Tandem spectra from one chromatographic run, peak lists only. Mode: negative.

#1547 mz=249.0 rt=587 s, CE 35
112.9   1000; 180.9   387; 205.2   147; 219.1   50; 204.6   38; 189.1   33; 221.2   24; 206.4   22; 201.2   21; 234.2   20; 148.1   19; 178.0   18; 135.1   16; 230.3   15; 179.2   13; 220.2   12; 223.1   10

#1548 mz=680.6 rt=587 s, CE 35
634.8   1000; 635.7   63; 375.2   22; 544.3   20; 588.8   19; 395.3   15; 575.5   14; 514.5   13; 625.5   13; 377.6   12; 367.4   11; 453.2   10

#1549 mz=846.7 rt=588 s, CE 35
785.8   1000; 786.9   478; 810.7   331; 811.7   124; 649.7   50; 648.8   48; 784.8   28; 810.1   25; 776.9   22; 796.9   16; 800.7   14; 551.7   11; 504.0   11; 718.1   10; 689.8   10

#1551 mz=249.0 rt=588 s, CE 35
112.8   1000; 180.9   260; 205.2   120; 235.2   38; 219.0   26; 204.0   19; 127.9   15; 206.0   13; 166.2   13; 230.9   12

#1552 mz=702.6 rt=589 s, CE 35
633.9   1000; 666.7   891; 655.9   628; 660.1   432; 375.2   427; 656.8   405; 658.8   365; 636.1   363; 283.4   330; 657.8   248; 419.2   240; 667.9   197; 567.0   177; 281.5   146; 634.9   138; 438.7   137; 335.4   128; 551.8   126; 507.2   125; 564.8   121; 531.4   111; 348.5   107; 685.8   99; 411.1   98; 256.3   85; 620.3   80; 393.5   76; 641.7   72

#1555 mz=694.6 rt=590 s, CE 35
648.9   1000; 647.7   129; 577.6   10

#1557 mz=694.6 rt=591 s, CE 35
648.8   1000; 647.7   34; 646.8   11

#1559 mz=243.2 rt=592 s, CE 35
181.3   1000; 197.2   761; 225.0   515; 173.2   329; 198.5   298; 199.1   254; 101.1   242; 200.0   189; 174.9   168; 212.0   138; 98.9   133; 74.8   128; 167.1   115; 126.9   104; 215.0   103; 170.0   86; 211.2   86; 226.4   78; 179.2   78; 143.1   65

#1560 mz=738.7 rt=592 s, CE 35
692.9   1000; 692.3   154; 433.5   43; 601.1   32; 694.1   30; 451.2   21; 459.7   16; 432.5   16; 706.3   14; 406.5   14; 423.6   14; 679.7   11; 700.9   11; 678.9   10

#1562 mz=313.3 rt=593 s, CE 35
269.2   1000; 267.2   881; 268.2   838; 183.2   502; 241.2   435; 251.3   423; 244.6   368; 271.4   304; 245.3   221; 171.8   197; 295.5   169; 226.1   168; 151.9   163; 175.2   162; 213.0   161; 294.6   152; 185.3   147; 227.1   142; 255.0   132; 178.2   129; 250.1   128; 139.1   128; 184.1   125; 253.2   117; 187.2   90; 298.4   81; 208.2   76; 270.8   73

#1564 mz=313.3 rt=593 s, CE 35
267.3   1000; 269.3   714; 268.4   404; 295.5   385; 241.4   373; 245.6   309; 270.5   213; 255.2   192; 294.7   177; 182.9   168; 244.4   142; 213.2   130; 254.2   120; 237.4   117; 250.6   108; 113.1   106; 197.2   104; 199.0   102; 251.4   97; 143.0   95; 296.4   91; 297.4   91; 263.6   90; 271.3   90; 201.0   81; 281.1   77; 253.1   68; 187.1   60

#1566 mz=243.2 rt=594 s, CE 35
225.0   1000; 199.2   329; 181.1   263; 198.1   263; 175.0   191; 140.7   181; 157.0   146; 174.1   136; 200.1   124; 211.3   108; 197.4   102; 227.1   86; 139.3   85; 123.0   84; 201.2   83; 195.3   80; 128.0   77; 187.3   72; 126.6   70; 154.6   60; 223.0   53; 149.2   49; 182.0   36

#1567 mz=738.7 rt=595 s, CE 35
692.8   1000; 433.4   56; 693.8   11

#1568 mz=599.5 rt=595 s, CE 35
471.3   1000; 366.6   982; 530.7   975; 573.9   759; 463.5   542; 309.3   531; 532.1   488; 186.8   395; 378.8   369; 241.0   367; 359.2   326; 316.2   316; 283.6   308; 570.8   294; 552.9   248; 554.0   218; 405.3   188; 539.7   161; 554.8   161; 496.4   153; 367.2   141; 249.2   139; 535.5   132; 398.7   132; 477.4   129; 314.9   90; 211.1   50

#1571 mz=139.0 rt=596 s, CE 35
96.9   1000; 138.9   236; 111.0   155; 109.9   107; 95.0   94

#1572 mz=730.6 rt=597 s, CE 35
710.9   1000; 683.7   943; 711.8   398; 684.8   356; 661.7   157; 685.6   78; 255.4   50; 663.0   46; 403.5   44; 674.0   28; 409.6   27; 281.1   26; 688.0   22; 505.2   21; 421.5   18; 695.0   16; 591.8   15; 480.6   13; 713.2   13; 387.6   12; 712.4   11; 461.4   11; 692.6   10

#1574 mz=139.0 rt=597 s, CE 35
96.7   1000; 112.1   134; 139.1   110; 70.9   72; 94.9   53; 123.1   53; 110.8   53; 84.9   26

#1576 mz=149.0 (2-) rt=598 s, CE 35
74.9   1000; 120.9   305; 117.1   266

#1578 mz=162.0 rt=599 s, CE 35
97.2   1000; 104.6   444; 132.9   363; 117.0   340

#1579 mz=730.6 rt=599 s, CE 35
683.8   1000; 710.7   854; 684.8   487; 711.9   228; 661.8   120; 685.9   117; 662.9   88; 255.3   88; 688.0   81; 663.7   58; 419.5   35; 670.1   31; 403.6   30; 713.9   25; 421.5   22; 622.0   22; 402.9   21; 593.5   20; 694.1   17; 703.2   14; 605.2   14; 644.2   13; 420.4   13; 468.4   12; 699.0   12; 641.7   12; 225.5   12; 582.8   12

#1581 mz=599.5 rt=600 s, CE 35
366.7   1000; 323.1   548; 556.7   419; 482.6   314; 530.9   292; 571.4   283; 189.9   257; 443.6   239; 395.6   223; 221.2   222; 536.7   214; 582.0   188; 371.4   185; 377.7   176; 461.8   174; 455.6   160; 584.8   122; 475.2   113; 447.9   108; 258.9   105; 567.2   96; 246.9   71; 540.2   54

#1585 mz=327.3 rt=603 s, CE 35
283.4   1000; 281.2   561; 282.7   369; 266.6   360; 265.6   346; 255.3   345; 284.3   343; 259.0   301; 229.0   280; 181.3   237; 295.1   211; 212.0   206; 215.2   193; 115.0   177; 299.4   177; 313.5   172; 241.1   126; 192.1   120; 309.5   105; 179.0   101; 157.1   91; 225.5   91; 267.4   69; 190.7   53; 197.3   46; 214.3   45; 269.1   44; 183.2   40

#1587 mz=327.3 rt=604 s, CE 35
283.2   1000; 281.2   639; 265.4   485; 309.4   270; 308.4   211; 260.3   191; 282.4   173; 258.5   166; 264.3   165; 242.1   164; 241.3   147; 291.3   146; 259.2   125; 267.4   120; 256.3   100; 227.2   95; 183.1   84; 307.4   79; 262.1   78; 293.4   73; 298.3   73; 310.3   64; 224.9   63; 255.5   59; 249.6   56; 284.2   55; 143.1   47; 297.1   46

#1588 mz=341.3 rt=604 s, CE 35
272.3   1000; 295.4   935; 297.2   689; 269.1   551; 237.2   369; 322.4   330; 296.3   293; 272.9   282; 241.0   277; 280.6   245; 323.6   238; 305.2   236; 270.3   217; 156.9   199; 229.2   193; 309.6   177; 311.6   169; 266.4   156; 299.6   144; 178.3   143; 271.2   130; 298.1   124; 171.0   120; 293.4   114; 304.0   98; 253.1   90; 151.1   87; 212.0   81

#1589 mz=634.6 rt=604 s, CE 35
604.8   1000; 378.5   992; 352.6   416; 565.5   407; 353.6   395; 605.9   311; 500.4   283; 602.8   223; 616.8   189; 335.4   180; 586.7   172; 617.6   150; 566.8   139; 237.1   137; 573.8   132; 563.4   123; 591.8   123; 535.7   115; 394.5   114; 590.0   97; 587.9   95; 365.4   91; 590.9   80; 379.2   78; 575.8   78; 533.6   76; 543.8   65; 379.9   65

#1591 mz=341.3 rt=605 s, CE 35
297.1   1000; 279.1   757; 295.5   418; 273.2   380; 256.5   333; 285.4   286; 209.1   284; 281.4   275; 298.1   245; 153.1   226; 269.4   207; 283.3   199; 184.0   174; 272.1   170; 323.3   157; 171.1   154; 226.7   141; 194.9   117; 324.4   96; 138.1   90; 247.5   90; 313.2   88; 321.3   87; 169.0   85; 251.9   84; 181.0   67; 227.4   63; 254.7   62

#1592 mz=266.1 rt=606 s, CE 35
223.2   1000; 221.1   413; 199.1   319; 237.2   316; 249.7   304; 178.1   272; 215.1   265; 141.3   248; 197.0   238; 137.9   224; 155.1   190; 97.0   168; 222.2   165; 247.0   154; 208.2   154; 98.7   154; 129.9   152; 193.3   145; 204.9   138; 175.9   124; 210.0   107; 138.7   107; 250.6   96; 195.1   95; 216.9   91; 179.2   86; 123.0   61; 159.0   56

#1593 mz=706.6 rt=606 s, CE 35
660.7   1000; 403.3   73; 688.4   36; 421.7   36; 637.8   22; 661.9   21; 267.4   20; 401.6   20; 575.8   19; 638.5   19; 393.2   18; 619.7   18; 551.9   17; 664.2   16; 313.5   15; 395.6   15; 573.8   13; 475.6   12; 561.7   12; 633.7   12; 605.8   12; 348.2   12; 327.3   11

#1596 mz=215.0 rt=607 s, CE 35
171.2   1000; 153.0   899; 147.2   876; 169.1   811; 144.0   453; 142.0   397; 167.9   379; 196.9   358; 187.0   352; 155.1   224; 183.4   223; 145.9   219; 170.0   202; 152.1   173; 133.0   170; 157.1   156; 87.0   150; 111.0   131; 134.8   122; 186.3   113; 215.1   104; 124.9   104

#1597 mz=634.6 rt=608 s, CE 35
378.5   1000; 604.8   747; 353.6   526; 565.5   293; 602.8   271; 379.5   250; 605.9   247; 352.5   232; 335.3   223; 589.5   196; 586.8   172; 566.8   150; 587.8   141; 392.5   104; 590.9   84; 263.4   79; 603.9   77; 394.5   73; 571.7   73; 615.9   70; 573.6   62; 500.2   55; 255.0   55; 237.3   53; 367.5   45; 366.5   45; 575.8   42; 577.7   40

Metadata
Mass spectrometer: Thermo LTQ XL
Preparation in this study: Bligh-Dyer chloroform/methanol extraction of 50 µL plasma, dried and redissolved in methanol; reversed-phase C18 LC, LTQ-Orbitrap XL, positive and negative modes; Compound Discoverer 3.3.
Sample: run type: pooled QC; material: Blood (plasma); chromatography: Reversed phase; Agilent Pursuit 5 C18 (150 x 2.1mm, 5um)
Data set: Development of Novel Pancreatic Cancer Diagnostic Biomarkers via Lipidomic Profiling - Untargeted metabolomics in mice plasma
